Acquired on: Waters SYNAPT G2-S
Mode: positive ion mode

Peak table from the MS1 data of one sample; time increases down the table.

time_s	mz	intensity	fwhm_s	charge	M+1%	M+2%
254	462.862	4.7e3	43	3	105	-
254	617.381	2.2e3	30	-	-	-
254	527.329	2.1e3	26	-	-	-
257	411.229	9.2e3	64	1	32	-
257	463.233	7.8e3	48	1	29	-
257	463.111	7.4e3	39	-	-	-
257	519.236	7.2e3	81	-	-	-
257	556.341	6.9e3	56	1	30	-
257	463.023	6.5e3	51	-	-	-
257	462.607	6.1e3	46	-	-	-
257	485.252	4.1e3	181	-	-	-
257	302.196	3.5e3	26	-	-	-
257	463.064	3.4e3	69	-	-	-
257	541.283	3.3e3	206	-	-	-
257	462.804	2.6e3	60	-	-	-
257	462.515	2.4e3	73	-	-	-
263	462.495	8.7e3	30	1	29	-
263	294.230	7.2e3	38	-	-	-
263	337.329	7.2e3	26	-	-	-
263	463.010	6.7e3	26	1	38	-
263	462.947	5.2e3	51	-	-	-
263	462.705	4.9e3	44	3	131	-
263	380.189	4.8e3	202	-	-	-
263	337.279	3.1e3	87	-	-	-
263	522.300	3.1e3	25	-	-	-
263	296.245	3.0e3	137	-	-	-
263	209.067	2.6e3	133	-	-	-
263	409.222	2.5e3	30	-	-	-
263	464.197	2.3e3	23	-	-	-
263	244.178	2.3e3	64	-	-	-
263	250.169	2.1e3	39	-	-	-
263	169.085	1.7e3	21	-	-	-
263	256.177	1.7e3	39	-	-	-
263	481.154	1.6e3	39	-	-	-
263	266.199	1.6e3	26	-	-	-
266	463.097	6.2e3	43	1	27	-
266	462.685	4.6e3	30	-	-	-
266	463.054	3.8e3	39	-	-	-
266	519.289	3.5e3	43	-	-	-
266	462.657	3.5e3	26	-	-	-
266	462.872	2.7e3	43	-	-	-
266	260.095	2.5e3	60	-	-	-
266	422.221	2.0e3	23	-	-	-
266	434.235	2.0e3	55	-	-	-
266	222.139	2.0e3	35	-	-	-
266	233.133	2.0e3	30	-	-	-
266	501.225	1.8e3	44	-	-	-
266	206.108	1.8e3	18	-	-	-
266	250.111	1.7e3	18	-	-	-
266	126.047	1.5e3	30	-	-	-
271	462.736	4.0e3	60	1	41	-
275	453.285	3.3e3	21	-	-	-
275	120.020	3.3e3	21	-	-	-
275	650.320	3.1e3	18	-	-	-
275	394.204	1.9e3	44	-	-	-
275	127.025	1.7e3	30	-	-	-
279	481.223	2.9e3	21	-	-	-
279	137.096	2.8e3	18	-	-	-
279	483.363	2.1e3	34	-	-	-
279	290.142	1.7e3	21	-	-	-
279	481.074	1.5e3	21	-	-	-
284	485.284	2.3e3	21	-	-	-
284	330.173	1.4e3	26	-	-	-
293	478.295	3.5e3	34	-	-	-
293	590.194	2.5e3	30	-	-	-
293	208.170	2.0e3	30	-	-	-
296	454.293	8.2e3	39	-	-	-
296	534.228	3.0e3	64	-	-	-
296	323.237	2.5e3	60	-	-	-
296	574.221	2.1e3	23	-	-	-
296	515.287	2.1e3	34	-	-	-
296	309.087	1.6e3	17	-	-	-
301	572.336	5.3e3	60	-	-	-
301	786.599	4.6e3	44	1	47	-
301	653.424	4.1e3	34	-	-	-
301	650.390	3.2e3	115	-	-	-
301	343.263	3.1e3	77	-	-	-
301	652.406	2.5e3	39	-	-	-
301	516.318	2.3e3	48	-	-	-
301	598.335	2.2e3	25	-	-	-
305	692.392	6.7e3	16	-	-	-
305	559.353	4.6e3	34	-	-	-
305	541.341	2.8e3	39	-	-	-
305	453.293	2.5e3	30	-	-	-
305	479.298	2.1e3	39	-	-	-
309	297.185	5.2e3	16	-	-	-
309	311.201	4.8e3	21	-	-	-
309	285.185	4.6e3	26	-	-	-
309	554.291	4.1e3	117	-	-	-
309	447.311	3.1e3	21	-	-	-
309	463.016	2.9e3	48	-	-	-
309	663.453	2.4e3	106	-	-	-
309	462.761	2.2e3	21	-	-	-
314	243.135	8.4e3	21	-	-	-
314	260.186	8.4e3	34	-	-	-
314	243.088	6.9e3	21	-	-	-
314	406.294	6.1e3	18	-	-	-
314	427.284	5.7e3	21	-	-	-
314	395.294	4.9e3	34	-	-	-
314	425.305	4.7e3	34	-	-	-
314	308.104	4.3e3	35	-	-	-
314	511.285	4.2e3	85	-	-	-
314	407.295	4.1e3	30	-	-	-
314	536.334	3.8e3	42	-	-	-
314	573.341	3.6e3	30	-	-	-
314	505.272	3.2e3	23	-	-	-
314	629.327	2.8e3	34	-	-	-
314	463.165	2.8e3	44	-	-	-
314	201.127	2.0e3	210	-	-	-
318	351.232	8.9e3	51	1	24	-
318	596.332	8.5e3	42	-	-	-
318	431.315	7.7e3	34	-	-	-
318	680.363	7.5e3	21	-	-	-
318	595.325	7.3e3	21	-	-	-
318	517.215	6.0e3	30	-	-	-
318	409.309	5.4e3	34	-	-	-
318	455.313	5.2e3	25	-	-	-
318	437.304	4.9e3	34	-	-	-
318	471.310	4.2e3	30	-	-	-
318	445.295	3.7e3	30	-	-	-
318	473.325	3.6e3	30	-	-	-
318	370.245	3.3e3	34	-	-	-
318	333.221	2.9e3	51	-	-	-
318	561.265	2.7e3	129	-	-	-
318	123.045	2.7e3	39	-	-	-
318	568.234	2.6e3	42	-	-	-
318	445.113	1.9e3	39	-	-	-
323	512.267	5.8e3	56	-	-	-
323	385.274	5.4e3	60	-	-	-
323	530.278	4.2e3	44	-	-	-
323	466.279	4.2e3	39	-	-	-
323	608.237	3.9e3	18	-	-	-
326	526.313	8.2e3	21	-	-	-
326	240.232	7.3e3	69	-	-	-
326	508.302	4.9e3	21	-	-	-
326	314.091	4.8e3	16	-	-	-
326	664.346	4.4e3	39	-	-	-
326	416.301	4.2e3	26	-	-	-
326	326.196	4.0e3	30	-	-	-
326	268.264	3.5e3	85	-	-	-
326	671.338	3.1e3	51	-	-	-
326	517.307	2.3e3	30	-	-	-
326	458.472	1.7e3	169	-	-	-
331	528.271	4.9e3	16	-	-	-
331	246.156	2.8e3	34	-	-	-
331	558.251	2.0e3	39	-	-	-
335	627.293	3.9e3	17	-	-	-
335	560.307	3.3e3	30	-	-	-
335	665.359	3.1e3	42	-	-	-
335	314.147	2.1e3	37	-	-	-
339	457.089	7.1e3	16	-	-	-
339	665.367	6.5e3	16	-	-	-
339	243.102	6.3e3	39	-	-	-
339	383.112	4.9e3	17	-	-	-
339	558.294	4.8e3	34	-	-	-
339	616.347	4.7e3	42	-	-	-
339	173.095	3.0e3	48	-	-	-
339	574.219	2.2e3	39	-	-	-
339	611.183	2.0e3	81	-	-	-
339	453.299	2.0e3	72	-	-	-
339	550.628	1.7e3	105	-	-	-
344	269.226	8.3e3	25	-	-	-
344	510.288	7.8e3	53	-	-	-
344	524.314	5.6e3	60	-	-	-
344	484.363	5.1e3	35	-	-	-
344	287.237	4.2e3	21	-	-	-
344	374.252	4.0e3	21	-	-	-
344	209.154	3.3e3	90	-	-	-
344	118.066	2.8e3	244	-	-	-
344	155.011	2.5e3	72	-	-	-
344	441.239	2.5e3	25	-	-	-
344	439.289	2.5e3	30	-	-	-
348	581.308	8.9e3	21	-	-	-
348	563.297	8.7e3	21	-	-	-
348	120.082	7.9e3	30	-	-	-
348	688.338	2.1e3	30	-	-	-
348	514.533	2.0e3	164	-	-	-
353	254.202	9.1e3	44	-	-	-
353	187.148	7.7e3	69	-	-	-
353	299.201	7.5e3	35	-	-	-
353	133.102	7.4e3	72	-	-	-
353	287.201	6.9e3	42	-	-	-
353	834.607	6.6e3	18	-	-	-
353	799.569	6.6e3	25	-	-	-
353	105.070	6.3e3	64	-	-	-
353	301.216	5.5e3	39	-	-	-
353	355.938	5.3e3	30	-	-	-
353	521.181	4.8e3	26	-	-	-
353	221.154	4.6e3	42	-	-	-
353	507.207	4.4e3	18	-	-	-
353	796.526	4.2e3	30	-	-	-
353	193.123	4.1e3	34	-	-	-
353	117.070	4.1e3	67	-	-	-
353	107.086	3.9e3	67	-	-	-
353	207.138	3.8e3	30	-	-	-
353	189.164	3.7e3	69	-	-	-
353	186.136	3.3e3	219	-	-	-
353	275.200	3.3e3	30	-	-	-
353	121.102	3.3e3	85	-	-	-
353	233.153	3.1e3	46	-	-	-
353	235.169	3.1e3	46	-	-	-
353	181.123	2.8e3	34	-	-	-
353	149.133	2.8e3	69	-	-	-
353	392.288	2.6e3	30	-	-	-
353	634.254	2.3e3	34	-	-	-
353	195.138	2.2e3	35	-	-	-
353	172.121	2.2e3	30	-	-	-
353	327.231	2.0e3	26	-	-	-
353	123.118	2.0e3	30	-	-	-
353	163.148	2.0e3	34	-	-	-
353	409.277	1.9e3	42	-	-	-
353	577.313	1.7e3	30	-	-	-
356	428.280	5.6e3	42	-	-	-
356	426.298	5.1e3	30	-	-	-
356	203.148	3.7e3	65	-	-	-
356	410.269	3.4e3	60	-	-	-
356	579.291	3.4e3	21	-	-	-
356	486.282	2.9e3	42	-	-	-
356	590.195	2.8e3	34	-	-	-
356	844.523	2.8e3	34	-	-	-
356	635.256	2.5e3	23	-	-	-
356	469.233	2.4e3	21	-	-	-
356	381.250	2.4e3	35	-	-	-
356	820.522	2.3e3	35	-	-	-
356	109.102	2.2e3	56	-	-	-
356	249.185	2.1e3	42	-	-	-
356	629.330	1.6e3	38	-	-	-
356	462.238	1.6e3	16	-	-	-
356	582.292	1.6e3	26	-	-	-
361	689.328	7.3e3	47	1	36	-
361	703.308	6.6e3	42	1	41	-
361	647.341	6.2e3	72	1	33	-
361	615.352	5.2e3	52	-	-	-
361	397.309	4.7e3	18	-	-	-
361	595.285	3.9e3	18	-	-	-
361	531.307	3.8e3	34	-	-	-
361	304.212	3.8e3	30	-	-	-
361	536.268	3.1e3	42	-	-	-
361	507.264	3.0e3	26	-	-	-
361	439.320	2.8e3	51	-	-	-
361	397.184	2.5e3	18	-	-	-
361	443.222	2.5e3	21	-	-	-
361	579.330	2.3e3	38	-	-	-
361	240.269	1.5e3	151	-	-	-
361	646.334	1.4e3	30	-	-	-
365	116.071	8.7e3	39	-	-	-
365	187.097	7.2e3	21	-	-	-
365	429.261	7.0e3	26	-	-	-
365	164.057	5.1e3	17	-	-	-
365	597.340	4.7e3	42	1	51	-
365	411.199	4.2e3	35	-	-	-
365	673.352	3.5e3	35	-	-	-
365	208.170	2.9e3	102	-	-	-
365	226.180	2.8e3	63	-	-	-
365	323.237	2.1e3	26	-	-	-
365	230.249	2.0e3	42	-	-	-
365	318.230	2.0e3	26	-	-	-
365	243.135	1.9e3	21	-	-	-
365	361.365	1.6e3	172	-	-	-
365	378.172	1.5e3	30	-	-	-
369	427.173	6.0e3	16	-	-	-
369	285.123	5.4e3	21	-	-	-
369	177.164	4.7e3	21	-	-	-
369	302.196	4.4e3	21	-	-	-
369	284.331	2.8e3	140	-	-	-
369	359.258	2.8e3	25	-	-	-
369	421.309	2.4e3	38	-	-	-
369	333.221	2.1e3	26	-	-	-
369	551.300	1.9e3	42	-	-	-
369	311.201	1.7e3	16	-	-	-
369	326.378	1.5e3	139	-	-	-
374	385.274	8.7e3	21	-	-	-
374	580.340	6.9e3	38	-	-	-
374	106.050	4.2e3	14	-	-	-
377	526.313	6.7e3	21	-	-	-
377	329.026	5.6e3	21	-	-	-
377	177.000	4.1e3	17	-	-	-
377	548.294	3.6e3	21	-	-	-
377	599.089	2.2e3	30	-	-	-
377	616.358	2.1e3	43	-	-	-
377	287.237	1.9e3	17	-	-	-
382	639.289	9.0e3	26	-	-	-
382	643.285	7.5e3	22	1	28	-
382	623.315	7.5e3	17	-	-	-
382	269.088	6.7e3	17	-	-	-
382	120.020	6.2e3	17	-	-	-
382	585.281	4.7e3	22	-	-	-
382	235.014	3.2e3	21	-	-	-
382	363.288	2.3e3	22	-	-	-
382	421.270	2.1e3	17	-	-	-
382	313.052	1.7e3	17	-	-	-
382	219.037	1.3e3	17	-	-	-
386	611.258	7.5e3	17	-	-	-
386	345.000	4.8e3	21	-	-	-
386	542.227	4.5e3	30	-	-	-
386	526.254	4.3e3	21	-	-	-
391	726.158	9.2e3	26	-	-	-
391	531.298	4.9e3	25	1	55	-
391	513.285	3.6e3	38	-	-	-
391	549.305	3.0e3	25	-	-	-
391	483.298	2.7e3	35	-	-	-
391	271.206	2.2e3	51	-	-	-
391	599.267	2.1e3	16	-	-	-
391	522.288	2.1e3	25	-	-	-
391	482.348	1.9e3	21	-	-	-
391	370.242	1.8e3	16	-	-	-
391	731.345	1.6e3	21	-	-	-
391	552.242	1.1e3	85	-	-	-
395	301.118	9.0e3	21	-	-	-
395	549.245	8.6e3	12	-	-	-
395	173.081	7.8e3	21	-	-	-
395	255.113	5.0e3	21	-	-	-
395	534.281	4.4e3	16	-	-	-
395	299.237	4.1e3	12	-	-	-
395	585.339	2.6e3	47	-	-	-
395	686.209	1.3e3	26	-	-	-
398	625.360	8.4e3	16	1	34	-
398	694.149	8.3e3	21	-	-	-
398	484.248	6.1e3	16	-	-	-
398	542.251	6.0e3	21	-	-	-
398	710.122	5.6e3	21	1	24	31
398	648.381	4.7e3	21	-	-	-
398	728.344	4.6e3	17	-	-	-
398	678.174	4.0e3	25	-	-	-
398	516.117	4.0e3	16	-	-	-
398	429.239	3.7e3	26	-	-	-
398	672.159	2.9e3	21	-	-	-
398	557.324	2.9e3	25	-	-	-
398	149.061	2.7e3	25	-	-	-
398	696.149	2.3e3	25	-	-	-
398	684.342	1.8e3	17	-	-	-
398	536.354	1.5e3	21	-	-	-
403	285.076	8.7e3	17	-	-	-
403	700.311	8.1e3	21	-	-	-
403	574.351	7.9e3	25	-	-	-
403	420.220	7.9e3	21	-	-	-
403	395.255	6.7e3	21	-	-	-
403	645.331	6.6e3	12	-	-	-
403	141.068	6.5e3	35	-	-	-
403	315.134	6.0e3	21	-	-	-
403	460.305	5.6e3	30	1	33	-
403	352.157	5.6e3	17	-	-	-
403	354.174	5.6e3	17	-	-	-
403	299.055	5.1e3	21	-	-	-
403	208.064	5.0e3	17	-	-	-
403	179.086	4.7e3	21	-	-	-
403	758.567	4.1e3	26	-	-	-
403	305.185	3.9e3	17	-	-	-
403	531.308	3.9e3	14	-	-	-
403	476.301	3.9e3	21	1	34	-
403	458.348	3.3e3	26	-	-	-
403	663.310	3.2e3	26	-	-	-
403	288.180	1.7e3	30	-	-	-
403	544.338	1.6e3	54	-	-	-
403	131.050	1.5e3	17	-	-	-
403	807.574	1.2e3	38	-	-	-
403	521.341	1.2e3	47	-	-	-
403	573.340	1.1e3	25	-	-	-
403	407.295	9.1e2	21	-	-	-
407	617.329	6.4e3	17	-	-	-
407	379.136	2.0e3	30	-	-	-
407	215.140	1.4e3	51	-	-	-
412	143.073	7.1e3	14	-	-	-
412	132.081	6.7e3	14	-	-	-
412	142.066	6.1e3	14	-	-	-
412	360.362	6.1e3	237	-	-	-
412	150.078	6.0e3	14	-	-	-
412	282.120	4.6e3	14	-	-	-
412	210.124	3.0e3	17	-	-	-
412	115.055	3.0e3	26	-	-	-
412	259.097	2.9e3	37	-	-	-
412	689.348	1.3e3	22	-	-	-
416	413.305	4.2e3	17	-	-	-
416	473.085	3.8e3	12	-	-	-
416	785.394	3.6e3	21	-	-	-
416	575.309	3.4e3	25	-	-	-
416	501.331	3.3e3	16	-	-	-
416	457.110	2.2e3	16	-	-	-
416	511.288	9.9e2	45	-	-	-
421	638.195	9.1e3	16	1	43	52
421	332.207	8.9e3	16	-	-	-
421	635.352	7.7e3	12	-	-	-
421	333.067	5.1e3	21	-	-	-
421	282.050	5.0e3	26	-	-	-
421	546.352	4.9e3	26	-	-	-
421	454.315	4.6e3	12	-	-	-
421	271.060	3.8e3	38	-	-	-
421	579.291	2.8e3	54	-	-	-
421	317.092	2.5e3	21	-	-	-
421	654.308	2.2e3	16	-	-	-
421	529.294	2.2e3	30	-	-	-
421	447.269	1.8e3	21	-	-	-
424	534.295	8.0e3	21	-	-	-
424	230.070	7.7e3	30	-	-	-
424	301.144	7.6e3	12	-	-	-
424	228.171	4.1e3	21	-	-	-
424	237.135	3.7e3	16	-	-	-
424	796.523	3.0e3	21	-	-	-
424	520.340	2.9e3	47	-	-	-
424	134.118	2.8e3	38	-	-	-
